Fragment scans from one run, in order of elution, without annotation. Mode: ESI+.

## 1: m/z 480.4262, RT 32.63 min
97.0975 157
133.0825 200
244.1472 116
271.2541 139
283.1967 128
285.2722 288
286.3046 124
311.2892 330
312.2795 175
329.3027 999
330.3076 130
387.3349 330
427.3525 255
439.1360 400
441.1276 359
463.3886 712
464.3994 135
478.4404 583

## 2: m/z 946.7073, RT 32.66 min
109.1070 128
110.1027 158
111.1141 238
112.1240 140
117.0885 253
123.1146 160
127.1348 95
133.0844 473
134.0819 114
339.3230 191
341.3394 95
354.2177 163
485.2947 134
486.3241 99
930.6666 999
931.6740 659
932.6547 342
946.7162 692

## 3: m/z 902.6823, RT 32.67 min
112.1185 161
117.0918 143
133.0830 474
292.7128 155
293.2284 131
295.3132 155
309.2055 125
310.0048 143
339.3237 155
341.3308 134
384.3661 140
385.3480 158
486.2842 216
725.1075 131
768.7319 149
886.6596 240
887.6485 999
888.6519 431

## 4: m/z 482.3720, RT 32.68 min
111.1182 281
133.0833 301
283.1715 700
329.3004 999
330.2986 240
339.3239 181
357.3053 188
387.3449 179
409.3372 179
427.3643 495
439.1314 458
440.1408 281
441.1227 456
445.3732 183
459.2689 196
463.3927 526
464.4118 329
480.4373 336

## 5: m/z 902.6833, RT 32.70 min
95.0815 132
96.0796 81
97.0989 123
107.0790 82
111.1026 73
133.0793 315
279.2947 76
310.1890 120
353.2104 101
407.8114 75
437.2296 78
442.2673 96
444.2729 99
492.4721 75
886.6467 477
887.6518 999
888.6539 186
902.6909 112

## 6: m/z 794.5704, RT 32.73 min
149.0831 11
265.1797 11
295.2263 9
299.2080 11
311.3391 11
353.3263 13
357.8316 12
389.7476 13
460.3071 14
483.4023 12
495.3833 12
555.7863 10
727.8742 10
772.5599 10
775.3141 10
779.5113 10
790.4031 9
794.5645 999

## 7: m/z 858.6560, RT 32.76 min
95.0815 50
97.0931 60
109.1003 45
110.0994 42
111.1176 103
117.0844 56
133.0845 181
339.3157 79
340.3413 57
384.3542 48
442.2677 49
592.3302 51
841.6226 164
842.6258 999
843.6240 510
844.6423 167
856.1833 41
858.6508 721

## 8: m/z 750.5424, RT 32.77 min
713.4581 17
730.5671 45
731.5603 16
746.5814 16
747.5857 104
748.5200 126
748.8148 14
750.5397 999

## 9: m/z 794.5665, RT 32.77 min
115.0693 26
254.8597 39
256.7765 25
333.2639 29
338.2492 30
341.3486 24
355.3455 27
357.2711 34
369.3636 26
403.7794 23
572.3595 24
687.2205 24
698.4956 26
706.1334 24
727.5743 33
759.5010 31
777.5930 30
794.5697 999

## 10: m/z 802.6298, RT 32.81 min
95.0854 26
101.0588 42
117.1201 21
133.0797 21
284.3006 22
292.2756 22
299.7255 33
301.2763 31
309.1935 21
311.3400 27
313.2725 23
364.3047 27
407.3262 30
477.4064 39
540.4053 32
541.4250 23
555.5950 30
802.6216 999

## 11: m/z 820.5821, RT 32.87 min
97.1069 32
113.1309 25
117.0921 41
199.0083 36
311.3295 68
312.7539 24
325.2121 23
368.8275 35
369.3719 155
427.4102 27
428.4084 29
460.2740 23
485.4692 24
525.4283 23
561.4949 27
716.5135 23
804.3715 23
820.5840 999

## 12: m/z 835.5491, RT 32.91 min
117.0874 507
283.2990 554
328.2498 159
341.3405 999
342.3370 325
343.1792 190
355.3412 163
383.8264 205
394.3138 194
407.2995 159
408.3035 163
409.3326 213
417.4300 205
441.3614 178
483.3479 236
663.4151 213
696.9937 209
828.7654 197

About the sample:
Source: Paracoccus homiensis
Instrument: micrOTOF-Q II
Study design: Marine bacteria isolates were grown in A1 liquid medium and extracted with ethyl acetate for molecular networking. Isolates are annotated with insecticidal and cytotoxic activity and origin.
Sample: insecticidal activity class: C; extract: ethyl acetate; medium: A1 liquid medium; material: bacterial culture extract; method: C18 reverse phase, ESI positive, micrOTOF-Q II
Title: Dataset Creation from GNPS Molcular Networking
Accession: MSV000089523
